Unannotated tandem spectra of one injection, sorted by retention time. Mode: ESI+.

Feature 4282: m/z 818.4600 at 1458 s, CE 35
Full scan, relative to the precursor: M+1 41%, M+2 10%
{246.1893 <5> / 474.3244 <100> / 523.5413 <2> / 535.4917 <6> / 557.5320 <3> / 584.4810 <2> / 627.4374 <2> / 644.2676 <9> / 671.2482 <3> / 675.7120 <1> / 686.7301 <2> / 696.0182 <5> / 711.4615 <6> / 720.4609 <2> / 756.5034 <1> / 769.4378 <9> / 783.4500 <3> / 797.5493 <2> / 799.5624 <5> / 800.5088 <4> / 801.6695 <5> / 805.5058 <2>}

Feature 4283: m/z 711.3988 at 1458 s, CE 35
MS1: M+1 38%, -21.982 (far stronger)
{278.2057 <4> / 350.3516 <10> / 367.2786 <100>}

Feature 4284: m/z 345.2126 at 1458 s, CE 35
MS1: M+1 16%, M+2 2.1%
{132.9231 <30> / 134.0020 <15> / 135.0214 <8> / 185.0337 <19> / 186.0334 <14> / 187.0122 <9> / 213.0243 <83> / 214.0206 <100> / 215.0066 <98> / 246.1151 <1> / 247.1142 <4> / 248.0552 <4> / 326.6688 <1> / 328.1753 <2> / 329.2429 <10> / 330.3345 <3> / 338.2152 <3> / 339.2535 <3>}

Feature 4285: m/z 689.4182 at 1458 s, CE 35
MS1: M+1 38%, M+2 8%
{213.8189 <2> / 246.2772 <6> / 345.2556 <100> / 346.2216 <87> / 347.2297 <73> / 369.0674 <2> / 413.7098 <1> / 448.1940 <10> / 449.4981 <3> / 517.3955 <5> / 544.5577 <6> / 545.3501 <2> / 558.5726 <7> / 571.6085 <12> / 603.2971 <2> / 624.3201 <7> / 633.3564 <3> / 658.5822 <2> / 672.3398 <2>}

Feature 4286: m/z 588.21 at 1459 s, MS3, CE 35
{214.5841 <2> / 227.0770 <1> / 308.8458 <1> / 321.9693 <2> / 326.1977 <5> / 328.3549 <3> / 338.1450 <2> / 344.1254 <2> / 346.2256 <35> / 358.2341 <29> / 374.2028 <1> / 395.1782 <2> / 437.2429 <10> / 439.1414 <7> / 441.4861 <2> / 455.3350 <9> / 457.3849 <10> / 459.1864 <4> / 475.3780 <2> / 499.4399 <1> / 524.4581 <2> / 525.2701 <5> / 534.3984 <7> / 542.1461 <3> / 543.3849 <1> / 544.5320 <1> / 552.3592 <30> / 560.4152 <5> / 569.6371 <6> / 570.3290 <100> / 571.4092 <3>}

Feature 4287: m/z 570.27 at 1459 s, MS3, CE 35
{198.9493 <2> / 244.9747 <9> / 274.3328 <2> / 293.2108 <2> / 308.2743 <4> / 310.2279 <4> / 313.0932 <2> / 326.4781 <3> / 328.1306 <4> / 341.3005 <2> / 346.2324 <3> / 358.2021 <4> / 374.1763 <2> / 393.4365 <1> / 396.3482 <2> / 411.3348 <3> / 421.1355 <3> / 423.2291 <10> / 438.0452 <1> / 439.2624 <9> / 439.9880 <2> / 441.1953 <9> / 450.9581 <1> / 455.0699 <3> / 457.0306 <17> / 462.4829 <2> / 485.3853 <4> / 491.2012 <1> / 506.4158 <1> / 524.4164 <4> / 525.3508 <7> / 526.3010 <3> / 534.2900 <13> / 542.2752 <18> / 552.2784 <100> / 552.9294 <3>}

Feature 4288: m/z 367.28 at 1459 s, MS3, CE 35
{155.0845 <8> / 278.1635 <1> / 350.2487 <100>}

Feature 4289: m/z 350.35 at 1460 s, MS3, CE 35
{219.0963 <25> / 262.3718 <21> / 278.1198 <100> / 279.2266 <11>}

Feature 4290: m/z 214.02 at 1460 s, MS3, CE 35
{185.0447 <6> / 186.0881 <100>}

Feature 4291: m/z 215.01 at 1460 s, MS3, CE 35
{185.2348 <24> / 186.1445 <24> / 187.1773 <100>}

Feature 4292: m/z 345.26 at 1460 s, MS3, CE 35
{118.6666 <30> / 185.0978 <22> / 213.1816 <100>}

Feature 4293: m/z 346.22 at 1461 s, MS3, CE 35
{133.1161 <3> / 134.1297 <4> / 181.8736 <24> / 185.8942 <19> / 213.0572 <100> / 214.1480 <75> / 328.2058 <29> / 329.1426 <3>}

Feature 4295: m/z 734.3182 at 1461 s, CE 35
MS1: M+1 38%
{245.0785 <4> / 260.2026 <2> / 311.2324 <2> / 326.0934 <2> / 328.1718 <1> / 344.9971 <1> / 346.1970 <5> / 358.1160 <8> / 389.2958 <1> / 412.2159 <3> / 429.2592 <2> / 437.3022 <1> / 439.1587 <3> / 441.2726 <4> / 455.1437 <2> / 457.2270 <16> / 475.3162 <13> / 480.2584 <2> / 481.2186 <2> / 499.1642 <2> / 504.1918 <5> / 517.2672 <1> / 525.3114 <2> / 534.3050 <4> / 542.2902 <4> / 543.2082 <2> / 552.2114 <16> / 560.3531 <13> / 570.3254 <66> / 588.3073 <100> / 680.7219 <1> / 697.3170 <2> / 698.4421 <5> / 699.3516 <2> / 716.2300 <18> / 717.3225 <3>}

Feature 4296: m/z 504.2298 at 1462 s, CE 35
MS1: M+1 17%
{225.0249 <2> / 227.0604 <1> / 244.0695 <11> / 245.0690 <8> / 262.1820 <36> / 325.3008 <1> / 353.2387 <100> / 371.1133 <16> / 468.2263 <12> / 469.1656 <8> / 475.8624 <1> / 486.2414 <66>}

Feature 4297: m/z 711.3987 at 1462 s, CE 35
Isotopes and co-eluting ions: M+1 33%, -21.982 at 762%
{278.5454 <2> / 323.4534 <1> / 350.3197 <9> / 367.3619 <100>}

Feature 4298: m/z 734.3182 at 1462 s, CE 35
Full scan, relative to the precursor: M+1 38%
{245.0283 <2> / 260.1921 <3> / 346.1727 <9> / 347.2640 <3> / 358.1584 <17> / 359.2419 <8> / 412.1424 <5> / 439.2281 <2> / 440.2339 <3> / 441.1880 <7> / 442.0703 <4> / 457.0196 <17> / 458.1078 <10> / 475.2108 <12> / 476.4022 <9> / 504.3359 <5> / 505.3211 <6> / 525.0242 <2> / 526.2771 <3> / 535.5198 <3> / 542.1362 <2> / 543.2447 <4> / 544.2752 <3> / 552.2477 <14> / 553.2879 <10> / 560.4191 <7> / 561.3590 <13> / 570.2076 <50> / 571.3340 <58> / 588.2733 <86> / 589.3483 <100> / 698.3866 <5> / 699.3804 <8> / 700.3267 <7> / 716.3555 <7> / 717.4445 <20>}

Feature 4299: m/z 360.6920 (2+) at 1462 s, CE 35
{129.2360 <3> / 129.9685 <3> / 147.9971 <23> / 185.1490 <3> / 186.1452 <2> / 212.2903 <6> / 213.1702 <5> / 230.1711 <38> / 231.1479 <4> / 259.1913 <10> / 277.1707 <17> / 278.0799 <3> / 328.8159 <3> / 333.8224 <6> / 337.7378 <4> / 342.6837 <18> / 343.4902 <11> / 345.3748 <2> / 350.9365 <4> / 351.8604 <83> / 353.1096 <2> / 378.2382 <8> / 426.5064 <3> / 443.6530 <2> / 444.3895 <25> / 473.2883 <3> / 491.2816 <83> / 492.2087 <5> / 500.3501 <3> / 537.3436 <3> / 555.4058 <13> / 556.6261 <2> / 573.3569 <100> / 574.4278 <10> / 581.4554 <2> / 619.4137 <5>}

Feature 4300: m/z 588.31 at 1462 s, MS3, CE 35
{184.8977 <1> / 284.4299 <1> / 298.2153 <4> / 308.2466 <1> / 326.1071 <7> / 328.0153 <4> / 340.1451 <2> / 344.1877 <4> / 346.2784 <18> / 358.2173 <14> / 372.8458 <2> / 374.2820 <4> / 392.3146 <2> / 405.2819 <2> / 423.2162 <4> / 429.7369 <1> / 437.2920 <2> / 439.3604 <2> / 441.1409 <4> / 442.1368 <2> / 450.7982 <1> / 457.2487 <3> / 485.3038 <4> / 508.2890 <2> / 509.2310 <4> / 524.5568 <2> / 526.1771 <3> / 534.3655 <9> / 542.2628 <5> / 552.1835 <28> / 560.0881 <2> / 570.2216 <100> / 570.8389 <1>}

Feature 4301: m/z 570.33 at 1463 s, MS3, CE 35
{185.1803 <2> / 213.2548 <2> / 224.4803 <1> / 225.0862 <3> / 240.9334 <2> / 245.1727 <9> / 252.8662 <2> / 261.5003 <1> / 282.2303 <1> / 298.2479 <1> / 326.1512 <20> / 328.3165 <12> / 339.7697 <2> / 341.0566 <11> / 346.2208 <10> / 358.0917 <15> / 395.3900 <5> / 421.4905 <2> / 423.0535 <2> / 437.2583 <4> / 438.6323 <1> / 439.2328 <3> / 440.9663 <5> / 455.2089 <5> / 457.1262 <31> / 485.3216 <1> / 506.2531 <6> / 507.5745 <1> / 516.6252 <5> / 524.1584 <3> / 525.3508 <10> / 534.2889 <24> / 542.2921 <11> / 552.2252 <100> / 553.2669 <2>}

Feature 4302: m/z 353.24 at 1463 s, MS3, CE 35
{101.0632 <2> / 129.0521 <6> / 140.7170 <2> / 197.0912 <19> / 207.0754 <28> / 223.2303 <4> / 224.4055 <12> / 225.1156 <100> / 241.9877 <26> / 270.1244 <2> / 325.1157 <28> / 335.2331 <22> / 336.2234 <22>}

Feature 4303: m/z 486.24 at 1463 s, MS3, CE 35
{225.0445 <2> / 244.2913 <4> / 245.1955 <4> / 262.1225 <15> / 325.1364 <2> / 353.1499 <100> / 401.0942 <1> / 468.3477 <18> / 469.3267 <5>}

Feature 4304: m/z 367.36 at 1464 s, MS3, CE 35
{155.0554 <8> / 350.3242 <100>}

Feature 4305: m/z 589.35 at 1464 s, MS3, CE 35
{213.0693 <2> / 215.3292 <1> / 244.2767 <2> / 298.1938 <1> / 318.1379 <2> / 326.2272 <4> / 327.0520 <4> / 328.1385 <3> / 329.2072 <2> / 341.4069 <2> / 345.6396 <5> / 346.2507 <8> / 347.2855 <5> / 358.2169 <6> / 359.3165 <10> / 371.2745 <2> / 411.8364 <6> / 437.5623 <4> / 438.4640 <2> / 440.4891 <2> / 442.2637 <3> / 452.2868 <3> / 456.3381 <2> / 458.2542 <12> / 460.2576 <3> / 470.4606 <2> / 475.6002 <3> / 484.1859 <2> / 525.7735 <1> / 526.5861 <2> / 535.4807 <2> / 543.1409 <5> / 553.3027 <27> / 561.2996 <3> / 570.4890 <9> / 571.3731 <100>}

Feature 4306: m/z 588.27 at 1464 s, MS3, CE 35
{215.0808 <5> / 243.1280 <2> / 261.1829 <1> / 302.2537 <1> / 326.2147 <3> / 328.2548 <4> / 337.8977 <2> / 344.5597 <3> / 346.2619 <27> / 355.9794 <2> / 358.1790 <35> / 373.8998 <1> / 395.4570 <3> / 412.1195 <2> / 412.9869 <2> / 437.2813 <5> / 439.0483 <3> / 441.1927 <14> / 446.6869 <2> / 455.3316 <1> / 457.1202 <13> / 459.0978 <5> / 473.2468 <2> / 475.4660 <3> / 506.6201 <2> / 524.1550 <2> / 534.1937 <14> / 542.3214 <21> / 544.2520 <3> / 552.3207 <34> / 553.2737 <2> / 560.2710 <2> / 570.3033 <100> / 571.3817 <3>}

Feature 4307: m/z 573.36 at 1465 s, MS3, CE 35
{199.3081 <2> / 214.1154 <2> / 230.3499 <6> / 299.4058 <2> / 341.7678 <1> / 343.3360 <15> / 359.3258 <3> / 406.2777 <6> / 410.4089 <2> / 424.3434 <7> / 425.4962 <2> / 427.1614 <5> / 428.3296 <3> / 444.5650 <3> / 445.4227 <5> / 447.1810 <4> / 454.4818 <13> / 460.3468 <52> / 472.1178 <4> / 482.4701 <13> / 492.2090 <1> / 493.7237 <2> / 500.3710 <30> / 502.2935 <4> / 509.5391 <2> / 511.3832 <16> / 519.4794 <14> / 520.3320 <2> / 527.2134 <2> / 528.3563 <8> / 529.3173 <11> / 537.4510 <52> / 538.3259 <29> / 545.3065 <4> / 555.3454 <100> / 556.3046 <9>}

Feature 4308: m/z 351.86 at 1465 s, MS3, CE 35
{130.1681 <2> / 148.0039 <2> / 184.9328 <5> / 230.2513 <18> / 231.2474 <2> / 259.2443 <7> / 316.3792 <5> / 325.4295 <2> / 326.3528 <2> / 333.9639 <15> / 341.1611 <2> / 342.7196 <100> / 343.4281 <26>}

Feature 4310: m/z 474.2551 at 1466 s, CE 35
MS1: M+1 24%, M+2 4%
{183.1546 <1> / 201.1551 <1> / 211.0179 <3> / 229.2317 <25> / 246.1527 <100> / 295.9919 <4> / 297.1942 <4> / 324.1364 <29> / 342.1682 <91> / 438.2168 <7> / 439.2093 <10> / 456.1771 <92> / 457.3181 <12>}

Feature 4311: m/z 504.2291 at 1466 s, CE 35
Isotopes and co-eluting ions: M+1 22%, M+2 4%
{225.0887 <3> / 244.1652 <10> / 245.1248 <7> / 262.0677 <32> / 353.1360 <100> / 371.1790 <19> / 468.2183 <9> / 469.2196 <5> / 486.1716 <65> / 487.1695 <2>}

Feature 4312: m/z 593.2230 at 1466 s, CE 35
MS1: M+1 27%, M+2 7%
{203.0378 <2> / 226.1094 <1> / 227.1010 <1> / 244.1353 <8> / 279.1661 <5> / 297.1455 <2> / 298.1635 <1> / 315.1117 <55> / 350.1343 <10> / 370.2138 <9> / 401.2174 <2> / 418.1081 <16> / 428.0828 <5> / 429.2485 <5> / 446.1235 <100> / 494.3247 <2> / 557.4465 <2> / 558.2912 <3> / 575.2729 <12> / 576.2391 <2> / 584.0355 <2>}

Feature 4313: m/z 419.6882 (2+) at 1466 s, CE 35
{156.9970 <7> / 184.9665 <19> / 185.9265 <1> / 256.8599 <1> / 278.6954 <2> / 299.1211 <14> / 300.1309 <1> / 318.9005 <1> / 327.7165 <4> / 331.5901 <3> / 342.7498 <1> / 362.0962 <2> / 370.8174 <100> / 371.9751 <2> / 396.8340 <2> / 401.8274 <2> / 409.8889 <3> / 410.7324 <9> / 411.3990 <4> / 442.2835 <13> / 443.3452 <4> / 491.7922 <1> / 539.5768 <1> / 540.2789 <38> / 541.3238 <4> / 556.3920 <21> / 557.3624 <1> / 637.3995 <2> / 654.3290 <77> / 655.3022 <11> / 691.4000 <6> / 778.3607 <3>}

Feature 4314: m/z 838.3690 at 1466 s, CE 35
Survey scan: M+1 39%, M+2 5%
{345.2592 <1> / 373.2059 <4> / 393.4216 <3> / 442.2902 <12> / 458.1945 <1> / 459.2780 <2> / 465.3602 <1> / 507.3126 <2> / 540.3704 <7> / 556.3383 <2> / 593.4310 <3> / 621.4312 <1> / 654.4178 <1> / 674.5854 <1> / 675.4343 <6> / 691.3375 <2> / 697.6415 <1> / 722.5244 <2> / 740.5273 <100> / 758.3749 <1> / 819.7006 <1> / 820.4702 <3> / 821.6083 <1>}

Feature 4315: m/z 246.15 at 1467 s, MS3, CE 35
{85.9813 <2> / 132.9677 <42> / 201.1855 <2> / 210.9971 <3> / 228.0726 <12> / 229.0602 <100>}

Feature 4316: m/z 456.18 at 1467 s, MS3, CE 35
{133.0027 <14> / 228.1296 <18> / 229.1001 <12> / 246.1833 <100> / 295.8995 <3> / 324.0944 <25> / 327.2715 <2> / 393.4033 <3> / 409.1712 <1> / 409.9120 <4> / 420.4237 <1> / 427.9711 <1> / 438.2549 <53> / 439.2454 <32>}

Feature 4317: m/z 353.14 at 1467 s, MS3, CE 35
{100.9547 <3> / 128.9636 <3> / 179.2118 <1> / 197.0828 <31> / 207.0653 <22> / 224.9784 <100> / 225.8271 <1> / 241.9801 <31> / 253.1646 <4> / 270.0287 <2> / 308.1055 <3> / 319.2011 <1> / 325.1465 <34> / 335.2614 <26> / 336.1378 <30>}

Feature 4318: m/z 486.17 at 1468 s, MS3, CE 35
{225.0542 <5> / 244.1673 <5> / 245.2494 <4> / 262.1703 <19> / 324.8683 <3> / 335.3723 <1> / 353.2515 <100> / 468.1961 <13> / 469.1960 <2> / 477.8969 <2>}

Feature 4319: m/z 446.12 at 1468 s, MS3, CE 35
{200.0076 <1> / 203.0499 <4> / 244.0664 <4> / 280.2690 <1> / 297.0551 <2> / 315.1119 <100> / 318.2805 <2> / 356.8351 <1> / 359.1781 <2> / 370.0265 <36> / 375.1272 <2> / 383.0895 <2> / 399.7545 <1> / 401.1239 <3> / 418.1531 <33> / 428.3368 <15> / 429.2998 <32>}

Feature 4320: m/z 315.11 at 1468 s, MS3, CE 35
{170.2084 <3> / 226.1237 <1> / 238.0457 <3> / 244.0768 <100> / 253.0400 <2> / 255.1766 <11> / 262.1742 <2> / 269.1066 <1> / 279.0463 <3> / 280.1625 <26> / 286.9471 <11> / 297.0993 <34> / 298.1293 <50>}

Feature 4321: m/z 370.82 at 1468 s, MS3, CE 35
{148.0618 <2> / 157.0179 <31> / 177.6080 <8> / 185.0031 <100> / 186.1705 <2> / 254.2366 <2> / 276.2327 <2> / 278.7569 <30> / 295.1843 <5> / 299.0974 <64> / 300.2783 <3> / 335.2757 <5> / 345.1042 <2> / 362.2055 <12> / 362.8795 <3>}

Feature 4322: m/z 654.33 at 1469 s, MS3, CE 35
{257.4449 <2> / 276.2608 <5> / 345.3297 <19> / 442.4346 <4> / 443.1959 <27> / 538.3814 <11> / 539.2762 <4> / 540.3126 <4> / 556.4418 <100> / 636.1982 <6> / 637.3185 <31>}

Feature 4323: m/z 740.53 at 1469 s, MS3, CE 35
{211.2154 <2> / 226.1072 <7> / 244.1947 <2> / 263.9865 <2> / 265.0554 <2> / 276.2287 <9> / 281.2186 <2> / 295.2747 <17> / 299.0085 <2> / 338.3147 <2> / 343.2617 <3> / 345.1247 <4> / 347.2335 <2> / 355.2923 <7> / 356.4056 <2> / 373.2098 <40> / 373.9815 <2> / 392.2133 <2> / 407.4989 <3> / 409.2872 <3> / 424.2133 <6> / 433.9630 <2> / 442.3309 <100> / 465.0749 <5> / 509.2515 <2> / 533.3444 <4> / 539.3173 <20> / 556.3680 <34> / 558.2883 <3> / 565.3959 <3> / 576.4604 <7> / 593.3201 <9> / 679.6070 <3> / 705.5608 <3> / 722.4909 <15> / 723.4099 <7>}

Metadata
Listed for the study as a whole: food metagenome, blank sample
Acquired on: LTQ-FT (Thermo Fisher Scientific)
Sample: organism: food metagenome; food: Cheeses (processed)
Project: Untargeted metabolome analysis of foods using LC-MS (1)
